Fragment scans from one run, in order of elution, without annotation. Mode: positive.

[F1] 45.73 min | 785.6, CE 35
767.3 <16.9> 644.5 <5.8> 643.8 <9.8> 602.8 <19.4> 522.8 <27.6> 521.7 <41.7> 520.7 <19.8> 520.1 <45.4> 505.3 <52.9> 504.3 <50.7> 503.4 <39.3> 502.4 <100.0>

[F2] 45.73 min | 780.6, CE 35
721.5 <7.7> 697.2 <18.4> 596.2 <84.2> 520.5 <31.7> 518.2 <77.6> 502.5 <90.1> 501.5 <8.6> 500.5 <100.0> 446.2 <6.5> 443.2 <14.1> 244.4 <11.8>

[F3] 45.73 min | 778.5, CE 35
742.4 <9.5> 718.8 <10.3> 650.1 <12.0> 637.4 <15.2> 595.5 <16.1> 567.2 <22.0> 518.4 <47.0> 504.1 <15.8> 500.4 <100.0> 479.3 <15.8> 357.2 <21.1> 319.4 <7.9> 222.2 <12.5>

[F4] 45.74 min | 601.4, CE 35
583.4 <100.0> 565.5 <13.1> 547.4 <4.6> 509.2 <23.9> 491.2 <19.3> 421.3 <4.8> 393.3 <9.8> 385.3 <4.4> 377.3 <5.2> 365.2 <4.6> 309.3 <4.7> 301.2 <8.2> 299.4 <4.7> 287.3 <4.3> 285.5 <5.7> 221.2 <23.4> 213.2 <4.7> 181.2 <4.6>

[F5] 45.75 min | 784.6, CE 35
726.7 <9.2> 707.8 <29.5> 643.3 <28.6> 601.3 <90.3> 520.2 <8.0> 504.3 <35.1> 502.3 <100.0>

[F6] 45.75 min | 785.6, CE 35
644.4 <13.8> 643.1 <9.9> 602.5 <5.1> 601.7 <21.9> 590.5 <32.8> 523.1 <3.5> 522.2 <34.1> 520.4 <77.8> 505.4 <100.0> 504.5 <84.9> 503.3 <23.4> 502.4 <70.6> 448.2 <3.7> 445.5 <5.1>

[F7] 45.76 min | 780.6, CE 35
721.3 <18.7> 626.4 <6.5> 597.5 <12.9> 595.0 <5.8> 585.6 <5.0> 519.9 <25.5> 519.3 <5.5> 518.0 <17.2> 502.4 <23.0> 500.3 <100.0> 494.4 <8.9> 492.1 <5.2> 444.1 <2.8> 366.6 <3.6>

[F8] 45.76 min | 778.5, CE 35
742.5 <5.9> 732.9 <11.1> 719.1 <26.3> 637.1 <7.3> 605.5 <8.8> 595.6 <6.8> 571.4 <22.0> 561.1 <7.3> 548.7 <51.2> 518.1 <52.7> 500.4 <100.0> 454.8 <8.5> 441.4 <15.9> 349.3 <8.6>

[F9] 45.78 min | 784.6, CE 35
738.4 <6.0> 687.0 <16.5> 601.7 <5.7> 522.4 <20.0> 520.5 <21.1> 504.4 <31.9> 502.3 <100.0> 387.7 <28.6>

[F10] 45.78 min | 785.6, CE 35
626.4 <29.9> 602.7 <10.3> 522.5 <29.9> 521.1 <7.5> 520.0 <27.9> 505.5 <39.0> 504.6 <85.3> 503.6 <12.8> 502.6 <100.0>

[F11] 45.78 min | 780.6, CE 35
721.1 <8.5> 621.6 <23.4> 533.4 <22.0> 520.2 <97.2> 519.3 <11.5> 518.1 <13.1> 506.7 <4.6> 502.2 <100.0> 500.3 <48.8> 453.2 <19.8> 354.3 <9.3> 305.5 <19.3> 302.1 <32.0>

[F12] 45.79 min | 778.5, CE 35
760.6 <14.0> 616.5 <33.9> 615.5 <17.4> 518.5 <32.2> 517.8 <79.4> 502.8 <13.9> 500.6 <100.0> 499.8 <28.8>

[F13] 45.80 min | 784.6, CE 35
738.5 <3.6> 601.6 <8.8> 522.1 <36.4> 520.4 <81.0> 504.3 <100.0> 502.5 <62.8> 443.1 <3.4>

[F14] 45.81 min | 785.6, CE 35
739.4 <8.8> 726.6 <14.3> 644.4 <6.7> 602.4 <16.2> 601.5 <6.2> 575.4 <10.1> 522.4 <76.2> 521.4 <21.6> 520.3 <100.0> 506.0 <2.5> 505.3 <41.9> 504.3 <74.2> 503.2 <38.5> 502.4 <41.5> 455.1 <5.1> 244.4 <5.7>

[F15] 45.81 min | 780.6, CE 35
762.1 <26.3> 721.1 <19.6> 702.5 <2.8> 697.7 <8.9> 670.6 <6.8> 608.3 <19.5> 597.3 <93.2> 520.5 <4.8> 518.0 <46.9> 502.4 <100.0> 501.4 <18.9> 500.8 <23.8> 500.1 <22.5> 450.4 <14.3>

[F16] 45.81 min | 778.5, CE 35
770.7 <6.6> 722.3 <100.0> 637.6 <14.5> 500.6 <38.3> 500.0 <41.4> 481.5 <19.5> 359.4 <46.6>

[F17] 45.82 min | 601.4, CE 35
583.3 <100.0> 565.4 <9.8> 527.2 <3.5> 509.3 <43.2> 491.4 <23.7> 425.3 <3.3> 421.3 <6.5> 393.4 <14.5> 375.3 <6.2> 353.5 <3.6> 315.2 <3.7> 301.3 <8.1> 287.3 <6.3> 277.3 <4.1> 223.0 <3.9> 221.2 <23.4> 209.2 <5.3> 203.3 <5.3>

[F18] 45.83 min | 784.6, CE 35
601.5 <4.8> 522.5 <18.6> 520.4 <42.7> 504.8 <29.1> 504.1 <100.0> 502.3 <19.2>

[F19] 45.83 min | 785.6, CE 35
602.4 <9.2> 601.6 <9.2> 522.4 <40.9> 521.7 <39.7> 521.0 <12.6> 520.0 <32.0> 505.7 <21.7> 503.2 <57.4> 502.3 <100.0>

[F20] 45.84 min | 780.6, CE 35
721.4 <10.2> 697.2 <23.8> 667.5 <4.5> 597.2 <4.5> 520.3 <65.1> 518.2 <60.2> 502.3 <50.2> 501.5 <23.2> 500.3 <100.0> 455.3 <12.3> 441.1 <5.3>

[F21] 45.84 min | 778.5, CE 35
762.3 <8.8> 760.1 <2.7> 750.7 <3.0> 736.6 <4.7> 726.1 <10.5> 718.9 <37.2> 718.1 <3.0> 656.4 <7.9> 601.3 <3.0> 595.6 <17.9> 586.1 <2.6> 518.4 <57.0> 502.1 <3.1> 500.2 <100.0> 497.2 <3.8> 331.0 <3.4> 326.9 <9.8> 281.7 <4.3>

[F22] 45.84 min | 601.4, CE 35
583.4 <100.0> 565.4 <18.8> 509.4 <37.0> 491.4 <24.3> 425.2 <4.5> 421.3 <4.3> 403.4 <3.8> 393.4 <12.3> 377.4 <4.8> 375.3 <5.5> 301.3 <10.0> 300.3 <3.8> 287.2 <4.9> 237.2 <4.7> 221.3 <25.3> 209.3 <5.1> 207.3 <6.2> 203.2 <6.0>

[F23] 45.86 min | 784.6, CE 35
601.5 <59.0> 522.3 <13.6> 520.4 <68.4> 504.4 <100.0> 502.4 <59.8> 289.5 <7.5>

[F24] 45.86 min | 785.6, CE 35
767.6 <4.9> 644.6 <11.0> 643.7 <5.0> 601.6 <9.6> 523.4 <10.0> 522.3 <25.0> 520.3 <11.8> 505.4 <17.6> 504.3 <100.0> 503.2 <10.4> 502.2 <34.7>

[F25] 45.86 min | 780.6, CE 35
762.9 <3.4> 736.1 <3.7> 733.6 <5.9> 721.4 <8.9> 682.5 <5.0> 639.8 <5.8> 639.0 <5.6> 608.1 <5.2> 597.4 <18.3> 520.4 <37.0> 518.4 <27.1> 502.2 <42.8> 501.4 <5.2> 500.3 <100.0> 468.3 <4.1> 450.7 <3.3>

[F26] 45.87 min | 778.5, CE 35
761.2 <3.1> 747.5 <6.4> 742.4 <3.6> 722.4 <6.7> 716.3 <11.0> 702.7 <9.9> 701.2 <32.6> 595.4 <3.0> 541.0 <6.7> 518.4 <29.3> 509.5 <23.2> 505.2 <6.8> 502.2 <6.7> 500.3 <100.0> 453.0 <8.0> 415.0 <8.9> 390.2 <7.6> 298.1 <5.0>

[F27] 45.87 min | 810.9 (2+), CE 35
1222.6 <4.6> 1221.5 <8.5> 1165.4 <10.3> 1164.4 <11.7> 1066.5 <2.9> 1065.4 <8.5> 994.5 <5.1> 793.1 <6.4> 788.9 <3.5> 788.0 <11.1> 737.4 <5.9> 736.5 <100.0> 727.7 <6.0> 722.4 <9.3> 680.5 <25.2> 679.8 <29.0> 666.5 <7.9> 665.9 <7.7>

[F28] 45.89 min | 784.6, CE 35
601.5 <20.8> 522.4 <10.9> 521.8 <11.4> 520.3 <18.8> 504.5 <100.0> 502.4 <86.0>

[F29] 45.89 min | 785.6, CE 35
643.3 <13.5> 601.3 <26.6> 523.4 <10.2> 522.3 <60.4> 521.4 <8.2> 520.4 <75.0> 505.3 <57.3> 504.3 <100.0> 503.4 <18.9> 502.4 <99.5> 442.9 <4.1> 307.9 <6.0>

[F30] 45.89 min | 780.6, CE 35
761.6 <17.1> 704.5 <13.5> 597.4 <31.1> 520.4 <94.1> 519.3 <6.5> 503.3 <48.0> 502.5 <80.0> 501.4 <38.4> 500.4 <100.0> 443.5 <4.7>

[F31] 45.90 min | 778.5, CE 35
753.4 <5.8> 732.5 <10.0> 719.7 <4.5> 704.0 <4.9> 666.5 <5.3> 647.5 <12.6> 637.5 <8.7> 623.6 <17.1> 595.3 <6.8> 567.4 <10.1> 520.8 <7.6> 518.3 <70.0> 500.3 <100.0> 481.3 <5.2> 478.3 <5.2> 440.2 <9.4> 401.3 <5.1> 318.3 <4.8>

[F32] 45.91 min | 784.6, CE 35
760.5 <18.5> 721.8 <4.9> 643.7 <86.0> 601.6 <15.3> 560.9 <14.4> 522.3 <80.2> 520.5 <100.0> 504.3 <98.5> 502.3 <86.2> 465.4 <6.1>

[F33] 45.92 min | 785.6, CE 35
644.4 <38.7> 601.5 <23.5> 522.5 <65.7> 520.5 <100.0> 505.4 <85.5> 504.7 <75.9> 503.4 <64.7> 502.4 <55.8> 448.6 <12.9> 351.3 <35.8>

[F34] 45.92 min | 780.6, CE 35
721.4 <43.5> 618.3 <15.4> 520.5 <36.5> 519.7 <57.3> 518.3 <68.2> 502.5 <44.1> 500.3 <100.0> 472.3 <12.4> 335.5 <37.7> 280.1 <44.4>

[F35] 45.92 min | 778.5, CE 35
760.3 <49.0> 742.4 <8.9> 719.3 <23.3> 649.5 <15.8> 644.2 <12.5> 595.4 <4.5> 518.1 <63.7> 500.3 <100.0> 480.6 <20.1> 473.8 <19.7> 441.1 <17.6> 337.3 <6.0> 283.0 <24.7> 266.2 <4.3>

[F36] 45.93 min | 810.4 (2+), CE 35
1222.7 <4.6> 1221.6 <9.5> 1165.5 <10.8> 1164.5 <24.5> 1066.4 <4.5> 1065.5 <9.9> 994.5 <4.2> 793.1 <9.2> 789.0 <5.6> 788.0 <23.7> 737.1 <52.0> 736.4 <100.0> 727.8 <8.8> 722.6 <15.7> 681.0 <5.5> 680.0 <82.0> 666.5 <11.0> 665.8 <8.5>

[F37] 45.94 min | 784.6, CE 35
645.7 <7.1> 522.2 <31.4> 520.2 <40.3> 504.2 <100.0> 502.3 <45.7>

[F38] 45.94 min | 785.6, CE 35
644.2 <28.7> 602.6 <9.8> 522.4 <100.0> 521.3 <11.8> 520.4 <84.2> 505.5 <42.4> 504.2 <29.1> 503.4 <52.1> 502.4 <94.3>

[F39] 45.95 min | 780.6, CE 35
761.6 <11.5> 721.1 <10.0> 696.2 <3.9> 520.3 <11.5> 518.3 <5.2> 505.1 <3.4> 502.3 <18.8> 501.3 <14.6> 500.4 <100.0> 390.1 <6.5>

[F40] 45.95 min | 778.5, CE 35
637.1 <15.6> 595.6 <4.7> 594.6 <3.6> 583.7 <6.1> 518.3 <44.4> 500.3 <100.0> 478.3 <4.5> 472.3 <3.1> 453.3 <9.6> 441.2 <17.8> 373.2 <12.5> 336.3 <14.0> 321.1 <12.7> 283.0 <7.3>

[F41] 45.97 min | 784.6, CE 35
522.4 <15.2> 520.2 <22.1> 504.4 <100.0> 502.4 <69.4> 454.2 <14.0> 445.2 <4.0>

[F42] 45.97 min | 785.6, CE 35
644.7 <10.6> 602.7 <33.9> 601.5 <11.3> 523.4 <7.3> 522.1 <7.9> 521.3 <27.6> 520.2 <89.6> 505.5 <7.1> 504.5 <97.7> 503.5 <21.0> 502.2 <100.0> 473.0 <5.0> 447.7 <5.1>

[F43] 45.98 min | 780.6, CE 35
757.4 <24.8> 639.4 <10.2> 597.6 <13.8> 520.2 <77.8> 519.4 <10.0> 518.4 <59.9> 502.5 <100.0> 501.3 <41.2> 500.4 <47.1>

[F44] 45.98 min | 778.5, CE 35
679.9 <5.2> 664.8 <22.2> 661.1 <5.9> 649.7 <22.1> 518.4 <100.0> 508.4 <9.8> 504.8 <12.7> 502.4 <19.0> 500.3 <75.3> 441.3 <5.7> 280.8 <11.2>

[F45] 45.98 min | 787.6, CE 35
766.4 <39.9> 731.2 <21.4> 728.4 <32.2> 659.3 <81.9> 648.4 <41.1> 646.5 <26.7> 604.6 <39.2> 533.3 <23.6> 522.3 <44.5> 507.3 <42.8> 506.4 <28.1> 505.6 <100.0> 504.2 <87.6> 500.7 <30.5> 493.2 <39.2> 483.1 <35.4> 445.4 <67.2> 394.1 <36.0>

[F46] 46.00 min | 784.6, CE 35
741.5 <21.5> 643.5 <6.4> 601.4 <16.0> 553.7 <30.4> 522.1 <28.5> 520.2 <80.1> 504.5 <100.0> 502.2 <51.7> 445.2 <11.1>

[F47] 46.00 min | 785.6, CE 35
643.5 <24.7> 618.3 <11.6> 602.5 <16.1> 522.4 <49.3> 521.1 <12.8> 520.3 <43.8> 505.7 <2.1> 505.1 <48.7> 504.2 <28.7> 502.4 <100.0>

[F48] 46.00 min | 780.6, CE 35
762.3 <12.7> 721.2 <9.9> 608.5 <3.4> 597.4 <26.3> 520.1 <7.5> 518.4 <100.0> 502.4 <87.0> 500.2 <67.2> 446.4 <4.7>

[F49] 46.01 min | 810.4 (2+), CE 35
1222.5 <3.3> 1221.5 <7.8> 1165.5 <9.5> 1164.5 <18.4> 1066.4 <3.2> 1065.4 <8.4> 994.3 <4.6> 793.1 <8.7> 788.1 <18.0> 737.4 <5.2> 736.6 <100.0> 727.6 <4.4> 723.1 <9.9> 722.3 <8.9> 680.4 <25.0> 679.8 <34.3> 666.0 <14.1> 308.2 <2.9>

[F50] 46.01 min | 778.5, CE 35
761.3 <14.6> 760.3 <7.5> 755.3 <20.5> 735.3 <10.6> 731.8 <7.5> 723.0 <29.1> 714.7 <14.8> 616.2 <6.9> 578.7 <10.1> 518.6 <9.9> 503.2 <7.0> 500.4 <100.0> 478.1 <8.1> 420.3 <14.9> 386.8 <9.6> 359.4 <7.0> 331.1 <9.2> 282.1 <6.6>

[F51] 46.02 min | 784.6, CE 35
642.9 <14.2> 601.5 <7.1> 522.4 <12.2> 520.3 <56.9> 504.2 <46.2> 502.3 <100.0>

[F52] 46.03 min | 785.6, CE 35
763.1 <15.8> 761.4 <21.7> 644.7 <9.6> 523.2 <5.3> 522.1 <7.4> 520.3 <30.1> 505.4 <35.7> 504.4 <100.0> 503.2 <27.4> 502.4 <20.8> 445.6 <8.5> 319.5 <9.6>

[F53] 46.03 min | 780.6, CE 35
721.5 <5.4> 597.5 <47.6> 569.6 <17.6> 520.6 <48.7> 519.9 <12.8> 518.3 <46.9> 502.3 <68.3> 500.4 <100.0> 317.6 <12.2>

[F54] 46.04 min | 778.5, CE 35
759.5 <25.0> 753.3 <13.5> 742.0 <7.0> 719.6 <10.7> 705.4 <9.5> 702.9 <27.7> 661.4 <7.7> 650.3 <21.8> 619.5 <4.3> 616.7 <3.1> 595.3 <6.7> 518.4 <69.7> 503.4 <14.4> 500.5 <100.0> 444.8 <3.9> 299.3 <21.2>

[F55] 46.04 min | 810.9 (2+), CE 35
1222.4 <8.8> 1221.5 <12.2> 1165.5 <15.8> 1164.5 <28.8> 1066.4 <7.3> 1065.4 <12.4> 994.5 <6.4> 793.3 <14.4> 788.2 <24.1> 736.9 <81.5> 736.3 <93.7> 728.5 <5.2> 727.7 <6.9> 722.7 <26.2> 680.9 <9.9> 680.0 <100.0> 666.6 <17.6> 665.8 <19.0>

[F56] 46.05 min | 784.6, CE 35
766.3 <10.1> 643.7 <13.6> 522.4 <22.8> 520.2 <54.6> 504.4 <100.0> 502.2 <75.1> 387.5 <28.1>

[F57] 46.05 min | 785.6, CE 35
601.5 <2.9> 522.2 <100.0> 521.2 <14.7> 520.4 <32.6> 505.6 <42.5> 504.5 <82.3> 503.6 <25.6> 502.3 <58.0> 501.3 <8.9>

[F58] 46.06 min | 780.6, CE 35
763.6 <4.2> 721.5 <16.8> 608.4 <49.0> 597.4 <95.9> 520.2 <81.1> 518.1 <46.2> 505.7 <20.5> 502.5 <19.3> 501.5 <10.0> 500.4 <100.0> 414.6 <17.3>

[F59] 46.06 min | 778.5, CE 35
760.5 <14.9> 759.5 <5.3> 751.5 <9.0> 733.1 <3.8> 719.5 <14.3> 637.5 <10.7> 595.6 <9.7> 553.2 <18.8> 518.4 <40.2> 507.6 <7.2> 502.5 <9.9> 500.3 <100.0> 478.2 <9.5> 465.5 <6.8> 441.5 <7.5> 321.6 <4.2> 313.3 <6.2> 281.1 <5.5>

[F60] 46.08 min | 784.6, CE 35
549.5 <18.5> 522.3 <36.3> 520.4 <86.9> 504.3 <100.0> 502.3 <58.7> 500.4 <51.3>

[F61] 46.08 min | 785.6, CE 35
644.2 <25.6> 601.7 <26.8> 521.6 <77.7> 520.3 <28.7> 505.4 <32.6> 504.7 <16.2> 503.6 <68.8> 502.7 <100.0> 501.9 <24.4> 448.3 <6.2>

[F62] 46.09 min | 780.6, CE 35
721.0 <58.4> 520.6 <37.8> 518.6 <100.0> 501.9 <67.3> 500.4 <48.1> 289.6 <9.2>

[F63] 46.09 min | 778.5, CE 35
774.2 <9.5> 760.9 <6.8> 735.7 <11.1> 733.5 <15.3> 693.2 <7.9> 596.5 <14.0> 585.6 <7.1> 518.3 <100.0> 500.4 <84.8> 486.3 <8.5> 479.7 <10.9> 476.3 <27.7> 367.6 <18.9> 359.2 <11.4>

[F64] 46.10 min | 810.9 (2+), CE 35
1222.5 <5.0> 1221.5 <10.6> 1165.6 <10.1> 1164.5 <24.9> 1065.4 <8.4> 994.4 <6.0> 793.8 <4.9> 793.2 <10.3> 788.0 <18.2> 737.4 <11.6> 736.5 <100.0> 727.5 <6.7> 723.0 <7.9> 722.4 <12.0> 680.9 <6.3> 680.0 <71.0> 666.0 <18.3> 308.3 <4.4>

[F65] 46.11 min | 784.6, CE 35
601.3 <19.5> 522.2 <74.5> 520.4 <53.8> 505.3 <21.3> 504.2 <100.0> 502.4 <99.7> 465.2 <16.1> 387.6 <19.5> 348.0 <25.4>

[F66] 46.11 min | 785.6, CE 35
643.8 <53.3> 601.0 <21.9> 523.1 <10.8> 522.3 <76.4> 521.4 <37.0> 520.0 <45.3> 506.5 <13.5> 505.4 <46.8> 504.4 <100.0> 503.2 <19.1> 502.3 <41.4>

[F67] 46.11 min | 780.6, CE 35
771.3 <60.6> 759.6 <17.5> 751.8 <58.2> 733.9 <19.8> 721.4 <72.8> 682.4 <7.7> 608.6 <14.9> 597.1 <14.6> 564.6 <9.3> 520.4 <72.9> 519.4 <13.0> 518.0 <44.0> 504.3 <9.6> 502.2 <64.4> 500.2 <100.0> 446.2 <18.2> 313.4 <4.6> 281.0 <8.8>

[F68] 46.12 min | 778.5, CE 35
735.2 <12.8> 719.6 <5.6> 684.3 <16.7> 630.4 <5.8> 618.2 <10.5> 615.3 <7.9> 614.3 <11.4> 599.8 <5.8> 566.1 <15.0> 553.5 <10.3> 518.3 <24.5> 505.5 <5.7> 500.8 <14.1> 500.1 <100.0> 478.3 <6.3> 340.0 <6.3> 335.2 <8.5> 291.5 <9.9>

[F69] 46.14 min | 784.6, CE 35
643.3 <44.9> 601.8 <8.2> 522.1 <23.8> 520.4 <24.1> 504.4 <100.0> 502.0 <38.4>

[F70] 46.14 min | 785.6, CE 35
663.7 <12.7> 602.1 <9.7> 589.6 <10.9> 587.8 <8.1> 573.1 <5.4> 523.1 <12.7> 522.3 <50.0> 521.1 <23.4> 520.3 <79.1> 505.2 <37.5> 504.5 <91.9> 503.5 <36.6> 502.3 <100.0> 446.3 <7.9> 331.4 <20.5> 317.2 <12.3>

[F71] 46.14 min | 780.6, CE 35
721.3 <22.1> 597.4 <12.5> 520.7 <8.8> 520.1 <15.3> 518.2 <33.4> 500.5 <100.0> 307.4 <21.4>

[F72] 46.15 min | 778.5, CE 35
760.4 <17.1> 759.3 <36.3> 748.1 <30.2> 731.9 <25.2> 720.6 <19.0> 717.7 <28.0> 714.3 <17.9> 704.2 <19.2> 603.0 <18.7> 585.4 <52.9> 576.5 <18.9> 518.4 <100.0> 500.4 <95.9> 472.4 <24.5> 471.0 <29.6> 456.2 <18.1> 441.1 <20.8> 314.4 <26.2>

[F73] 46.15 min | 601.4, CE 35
583.4 <100.0> 565.4 <12.4> 545.4 <4.4> 509.4 <35.0> 491.4 <27.2> 435.3 <5.6> 417.3 <4.4> 403.3 <5.6> 393.2 <16.5> 375.2 <8.5> 365.2 <6.6> 347.2 <4.6> 333.4 <3.9> 301.3 <8.7> 287.2 <6.6> 286.4 <5.8> 239.2 <4.1> 221.1 <20.1>

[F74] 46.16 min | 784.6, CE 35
740.7 <12.1> 643.4 <11.1> 522.4 <17.2> 520.4 <36.1> 504.4 <100.0>

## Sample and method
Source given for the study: Spinacia oleracea
MS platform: LTQ-FT (Thermo Fisher Scientific)
Sample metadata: organism: Spinacia oleracea; cultivar: Kurohaminstarland; tissue: leaf
Study: Comparison of leaf metabolites among spinach varieties
